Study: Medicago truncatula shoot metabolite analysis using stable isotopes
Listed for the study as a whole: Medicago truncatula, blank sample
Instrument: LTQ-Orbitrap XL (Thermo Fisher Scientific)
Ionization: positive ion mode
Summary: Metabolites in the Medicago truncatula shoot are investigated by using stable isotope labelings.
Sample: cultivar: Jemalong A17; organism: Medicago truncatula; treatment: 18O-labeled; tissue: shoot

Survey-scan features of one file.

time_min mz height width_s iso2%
6.41 237.000 1.1e5 7 -
6.41 413.054 1.0e5 14 -
6.44 167.091 1.7e5 12 -
6.44 120.077 1.0e5 25 -
6.47 159.051 2.8e5 5 -
6.47 218.113 2.6e5 7 -
6.47 541.160 2.4e5 7 -
6.47 695.233 2.4e5 9 -
6.47 255.107 1.7e5 9 -
6.47 557.132 1.5e5 7 -
6.47 387.161 1.1e5 7 -
6.47 293.063 9.8e4 7 -
6.50 116.070 4.4e5 7 -
6.50 476.198 1.7e5 12 -
6.50 1203.411 1.3e5 7 -
6.50 403.156 1.3e5 14 -
6.50 444.066 1.0e5 17 -
6.53 163.060 5.6e5 12 -
6.53 523.187 5.5e5 9 16
6.53 195.088 4.7e5 33 -
6.53 206.085 3.7e5 9 -
6.53 144.066 3.5e5 10 -
6.53 783.217 3.2e5 10 24
6.53 127.039 3.2e5 14 -
6.53 1049.339 3.1e5 9 33
6.53 505.177 3.0e5 9 -
6.53 241.103 2.8e5 10 -
6.53 1065.313 2.5e5 9 38
6.53 361.134 2.5e5 9 -
6.53 1159.410 2.0e5 9 38
6.53 490.177 2.0e5 14 -
6.53 103.050 2.0e5 537 -
6.53 492.181 1.5e5 9 -
6.53 166.053 1.4e5 9 -
6.53 508.170 1.2e5 7 -
6.53 211.552 9.3e4 20 -
6.56 251.076 4.8e5 10 11
6.56 289.092 4.4e5 10 -
6.56 501.168 3.1e5 8 -
6.56 388.181 2.9e5 10 -
6.56 1185.401 2.6e5 7 -
6.56 362.097 2.5e5 9 -
6.56 279.048 2.2e5 14 -
6.56 286.113 2.0e5 8 -
6.56 517.177 1.9e5 7 -
6.56 544.199 1.9e5 12 15
6.56 175.060 1.7e5 10 -
6.56 259.081 1.6e5 14 -
6.56 533.155 1.6e5 9 -
6.56 843.285 1.5e5 7 -
6.56 217.082 1.3e5 9 -
6.56 270.061 1.2e5 10 -
6.56 116.072 1.2e5 5 -
6.56 198.097 1.1e5 10 -
6.56 150.065 1.0e5 9 -
6.56 441.119 9.8e4 7 -
6.56 418.156 9.7e4 12 -
6.56 142.086 9.4e4 7 -
6.59 504.193 4.1e5 7 -
6.59 317.095 2.5e5 7 -
6.59 441.101 1.8e5 14 -
6.59 280.085 1.4e5 8 -
6.59 231.134 1.2e5 7 -
6.59 170.056 1.1e5 14 -
6.59 427.131 1.1e5 7 -
6.59 576.225 1.0e5 7 -
6.61 162.076 5.1e5 8 -
6.61 503.209 3.0e5 7 -
6.61 238.092 3.0e5 8 -
6.61 443.162 1.8e5 7 -
6.61 627.235 1.6e5 9 -
6.61 447.171 1.3e5 9 -
6.61 148.097 1.2e5 10 -
6.61 465.182 1.2e5 7 -
6.61 446.187 9.5e4 14 -
6.64 649.216 3.2e5 9 -
6.64 461.173 2.8e5 7 -
6.64 105.055 2.7e5 9 -
6.64 644.261 2.4e5 9 -
6.64 569.229 2.3e5 7 -
6.64 665.191 1.7e5 9 -
6.64 672.256 1.4e5 9 -
6.64 219.098 1.0e5 10 -
6.64 345.150 9.7e4 7 -
6.67 171.149 4.0e5 59 -
6.67 205.118 1.5e5 9 -
6.67 157.097 1.5e5 7 -
6.67 175.108 1.3e5 7 -
6.67 489.168 9.2e4 9 -
6.70 332.155 6.0e5 9 -
6.70 353.084 5.9e5 9 -
6.70 447.182 5.7e5 9 13
6.70 207.123 4.8e5 9 -
6.70 204.087 4.5e5 9 -
6.70 139.058 3.6e5 5 -
6.70 147.065 2.3e5 10 -
6.70 189.112 1.7e5 9 -
6.70 491.183 1.6e5 10 -
6.70 354.151 1.6e5 7 -
6.70 190.119 1.6e5 9 -
6.70 244.079 1.5e5 7 -
6.70 260.053 1.2e5 7 -
6.70 679.227 1.0e5 7 -
6.70 117.055 1.0e5 10 -
6.73 143.081 3.5e5 8 -
6.73 222.080 1.5e5 17 -
6.73 134.045 1.3e5 10 -
6.73 249.108 1.0e5 7 -
6.73 305.134 1.0e5 7 -
6.73 485.198 9.8e4 7 -
6.76 335.064 3.7e5 8 -
6.76 199.044 3.0e5 24 -
6.76 138.043 1.9e5 7 -
6.76 171.017 1.3e5 21 -
6.76 250.074 1.1e5 13 -
6.79 139.052 3.0e5 9 -
6.79 240.090 2.8e5 13 -
6.81 176.011 5.0e5 6 -
6.81 110.060 5.0e5 9 -
6.81 160.037 4.0e5 7 -
6.81 297.085 3.5e5 6 -
6.81 313.059 2.2e5 6 -
6.81 155.043 1.6e5 21 -
6.81 225.060 1.2e5 20 -
6.81 152.071 1.1e5 6 -
6.83 306.049 4.4e5 7 -
6.83 329.144 1.6e5 7 -
6.83 167.091 1.6e5 11 -
6.83 351.126 1.0e5 9 -
6.83 132.102 9.3e4 9 -
6.86 258.097 1.6e5 9 -
6.86 242.077 1.2e5 7 -
6.86 126.066 1.0e5 7 -
6.86 160.097 1.0e5 9 -
6.88 224.077 3.8e5 21 6
6.88 335.095 3.4e5 9 9
6.88 351.069 3.1e5 9 9
6.88 445.167 2.9e5 9 -
6.88 312.130 2.2e5 6 -
6.88 263.087 2.1e5 7 -
6.88 118.086 2.1e5 7 -
6.88 189.039 1.8e5 21 -
6.88 277.103 1.8e5 7 -
6.88 125.986 1.5e5 19 -
6.88 471.096 1.5e5 17 -
6.88 451.206 1.3e5 7 -
6.91 223.081 1.8e5 9 -
6.91 130.602 1.1e5 7 -
6.91 226.063 1.1e5 9 -
6.93 199.091 1.0e5 9 -
6.96 255.098 6.3e5 8 -
6.96 112.076 1.9e5 8 -
6.96 197.090 1.8e5 8 -
6.96 306.130 1.7e5 8 -
6.96 213.064 1.4e5 6 -
6.96 161.056 1.4e5 8 -
6.96 136.043 1.4e5 6 -
6.96 143.034 1.4e5 9 -
6.96 129.102 1.3e5 8 -
6.96 384.150 1.2e5 16 -
6.96 357.114 1.2e5 18 -
6.96 119.016 1.1e5 6 -
6.96 517.224 1.1e5 8 -
6.99 203.103 4.7e5 8 -
6.99 457.117 3.8e5 6 -
6.99 473.082 2.4e5 6 -
6.99 232.129 1.8e5 9 -
6.99 123.055 1.5e5 12 -
7.01 129.055 5.6e5 8 -
7.01 324.165 4.9e5 7 -
7.01 349.111 3.5e5 6 -
7.01 211.081 2.3e5 7 -
7.01 343.135 1.7e5 6 -
7.01 446.187 1.5e5 9 -
7.03 441.111 5.4e5 6 -
7.03 431.187 5.2e5 7 -
7.03 195.087 4.7e5 10 -
7.03 365.084 3.9e5 6 -
7.03 170.034 2.3e5 12 -
7.03 203.053 2.3e5 6 -
7.03 235.092 2.2e5 7 -
7.03 459.182 1.9e5 7 -
7.03 221.059 1.4e5 7 -
7.03 198.097 1.3e5 4 -
7.03 475.188 1.1e5 6 -
7.03 165.076 1.1e5 12 -
7.03 447.171 1.1e5 9 -
7.03 111.044 1.1e5 10 -
7.03 325.071 9.5e4 9 -
7.03 166.084 9.4e4 12 -
7.06 101.060 6.3e5 9 -
7.06 204.087 5.7e5 6 -
7.06 263.053 5.2e5 7 -
7.06 263.099 5.2e5 4 -
7.06 119.070 4.1e5 6 -
7.06 217.068 3.5e5 7 -
7.06 245.060 3.0e5 7 -
7.06 354.024 3.0e5 6 -
7.06 212.113 2.8e5 7 -
7.06 172.060 2.8e5 4 -
7.06 207.123 2.6e5 6 -
7.06 219.098 2.4e5 7 -
7.06 335.095 2.4e5 9 -
7.06 210.080 2.4e5 7 -
7.06 112.051 2.4e5 4 -
7.06 267.073 2.3e5 6 -
7.06 124.039 2.2e5 7 -
7.06 312.130 2.0e5 7 -
7.06 145.099 1.7e5 7 -
7.06 277.103 1.7e5 7 -
7.06 348.140 1.6e5 6 -
7.06 174.087 1.5e5 6 -
7.06 357.150 1.4e5 6 -
7.06 260.197 1.4e5 6 -
7.06 173.042 1.3e5 13 -
7.06 479.226 1.3e5 6 -
7.06 222.097 1.1e5 7 -
7.06 200.256 9.5e4 16 -
7.06 188.632 9.3e4 12 -
7.08 175.071 6.2e5 6 -
7.08 269.123 6.2e5 6 -
7.08 662.214 6.1e5 6 -
7.08 664.117 6.1e5 6 -
7.08 403.135 6.0e5 6 -
7.08 192.050 5.9e5 4 -
7.08 145.050 5.7e5 21 -
7.08 133.050 5.6e5 7 -
7.08 286.150 5.2e5 4 -
7.08 180.069 5.0e5 6 -
7.08 291.130 5.0e5 6 -
7.08 112.087 4.7e5 7 -
7.08 503.209 4.4e5 6 -
7.08 295.102 4.3e5 7 -
7.08 300.129 4.0e5 6 -
7.08 361.053 3.8e5 6 -
7.08 353.156 3.8e5 4 -
7.08 249.072 3.7e5 6 -
7.08 345.079 3.5e5 7 -
7.08 107.070 3.4e5 6 -
7.08 265.092 3.1e5 6 -
7.08 279.157 3.0e5 7 -
7.08 212.103 3.0e5 6 -
7.08 282.120 2.9e5 4 -
7.08 219.134 2.9e5 6 -
7.08 175.060 2.8e5 6 -
7.08 233.113 2.7e5 4 -
7.08 271.177 2.6e5 6 -
7.08 105.055 2.5e5 7 -
7.08 189.076 2.4e5 4 -
7.08 148.072 2.4e5 4 -
7.08 128.082 2.4e5 4 -
7.08 305.087 2.2e5 4 -
7.08 146.045 2.2e5 9 -
7.08 371.113 2.1e5 6 -
7.08 332.562 2.0e5 6 -
7.08 238.092 1.9e5 6 -
7.08 291.106 1.9e5 9 -
7.08 360.140 1.9e5 4 -
7.08 288.108 1.8e5 9 -
7.08 344.134 1.8e5 9 -
7.08 188.128 1.7e5 4 -
7.08 338.102 1.7e5 6 -
7.08 374.166 1.7e5 7 -
7.08 167.092 1.7e5 6 -
7.08 219.086 1.6e5 6 -
7.08 151.097 1.6e5 9 -
7.08 313.113 1.6e5 7 -
7.08 222.080 1.6e5 6 -
7.08 147.089 1.5e5 4 -
7.08 284.098 1.5e5 6 -
7.08 140.082 1.5e5 6 -
7.08 199.052 1.5e5 4 -
7.08 357.139 1.5e5 4 -
7.08 667.170 1.5e5 4 -
7.08 206.091 1.4e5 4 -
7.08 313.150 1.4e5 6 -
7.08 455.151 1.4e5 6 -
7.08 128.071 1.3e5 10 -
7.08 173.092 1.2e5 4 -
7.08 200.258 1.2e5 13 -
7.08 148.108 1.2e5 7 -
7.08 314.145 1.2e5 7 -
7.08 325.043 1.1e5 6 -
7.08 233.042 1.1e5 7 -
7.11 308.085 4.1e5 6 -
7.11 343.198 3.2e5 10 -
7.11 346.125 3.2e5 6 -
7.11 309.088 2.5e5 6 -
7.11 148.097 2.3e5 6 -
7.11 307.083 2.2e5 6 -
7.11 233.077 1.2e5 7 -
7.11 240.071 1.0e5 10 -
7.13 416.213 5.4e5 7 -
7.13 342.176 3.2e5 7 -
7.13 440.176 2.4e5 7 -
7.13 386.202 1.7e5 6 -
7.13 328.160 1.6e5 9 -
7.13 430.192 1.5e5 7 -
7.13 206.102 1.3e5 16 -
7.13 162.018 1.3e5 12 -
7.13 125.071 9.4e4 92 -
7.15 284.124 2.5e5 14 -
7.15 460.203 2.5e5 7 -
7.15 342.140 1.9e5 9 -
7.15 152.071 1.6e5 6 -
7.15 339.060 1.4e5 16 -
7.15 323.181 1.1e5 4 -
7.15 119.083 1.0e5 6 -
7.15 426.197 9.9e4 6 -
7.18 195.088 4.2e5 13 -
7.18 254.123 3.8e5 19 -
7.18 237.097 2.4e5 16 -
7.18 231.098 1.3e5 10 -
7.18 326.145 1.3e5 29 -
7.18 235.013 1.1e5 44 -
7.18 224.095 1.0e5 13 -
7.20 259.079 3.7e5 16 -
7.20 275.053 2.2e5 16 -
7.20 124.526 1.4e5 21 -
7.20 238.074 1.0e5 8 -
7.26 136.034 1.2e5 28 -
7.28 189.123 3.7e5 6 -
7.28 163.133 2.3e5 230 -
7.28 371.316 1.4e5 1754 -
7.28 155.043 1.4e5 33 -
7.31 217.129 4.9e5 8 -
7.31 247.129 2.5e5 8 -
7.34 301.212 1.9e5 20 -
7.37 360.150 3.3e5 35 9
7.37 315.228 1.6e5 12 -
7.45 102.055 6.3e5 28 -
7.45 202.180 1.5e5 19 -
7.54 288.069 1.0e5 21 -
7.56 283.114 2.2e5 23 15
7.62 211.097 1.2e5 441 -
7.68 138.055 6.1e5 16 -
7.74 195.088 4.5e5 12 -
7.74 171.149 4.2e5 47 -
7.74 256.139 2.5e5 66 -
7.74 239.113 2.1e5 67 11
7.74 261.094 2.1e5 66 -
7.74 235.181 1.0e5 224 -
7.83 150.058 3.5e5 11 -
7.92 312.129 9.6e4 54 -
7.98 218.981 1.0e5 26 -
8.03 340.124 2.0e5 34 9
8.06 133.032 9.8e4 28 -
8.12 224.065 1.0e5 34 -
8.37 125.986 3.4e5 79 -
8.37 146.092 1.9e5 32 -
8.40 263.087 2.2e5 32 -
8.46 158.003 1.4e5 142 -
8.55 132.004 9.6e4 148 -
8.58 195.088 5.2e5 11 -
8.58 102.055 5.1e5 55 -
8.58 171.149 4.3e5 17 -
8.58 125.986 3.5e5 17 -
8.62 227.064 2.5e5 25 7
8.78 210.061 3.0e5 20 5
8.81 125.986 3.7e5 10 -
8.81 150.058 3.2e5 16 -
8.81 215.016 3.1e5 30 -
8.81 171.992 1.1e5 133 -
8.95 158.118 4.5e5 16 -
9.02 195.088 4.5e5 10 -
9.02 171.149 4.2e5 23 -
9.09 125.986 3.5e5 53 -
9.12 195.088 4.8e5 13 -
9.12 167.013 1.7e5 148 -
9.16 162.076 2.7e5 23 -
9.20 144.541 2.2e5 11 -
9.23 416.374 9.3e4 127 -
9.31 391.285 5.1e5 1811 -
9.31 436.342 2.9e5 129 -
9.34 195.088 5.3e5 8 -
9.34 171.149 4.6e5 80 -
9.38 144.541 2.9e5 11 -
9.41 209.102 6.5e5 15 -
9.41 145.050 3.0e5 95 -
9.45 130.098 3.8e5 10 -
9.55 144.541 4.2e5 29 -
9.55 254.160 1.4e5 30 24
9.62 150.077 4.2e5 12 -
9.62 146.092 2.1e5 8 -
9.65 153.127 1.2e5 281 -
9.68 195.088 4.5e5 16 -
9.74 132.113 1.1e5 8 -
9.78 136.061 3.6e5 7 -
9.78 352.339 1.8e5 350 -
9.78 130.965 9.9e4 106 -
9.81 217.130 6.1e5 7 -
9.81 145.050 4.2e5 23 -
9.81 303.203 3.1e5 7 -
9.81 356.119 2.8e5 7 -
9.81 330.140 2.1e5 7 -
9.81 188.092 1.8e5 9 -
9.81 144.605 1.5e5 5 -
9.81 343.198 1.5e5 15 -
9.81 291.130 1.1e5 7 -
9.81 361.074 1.0e5 7 -
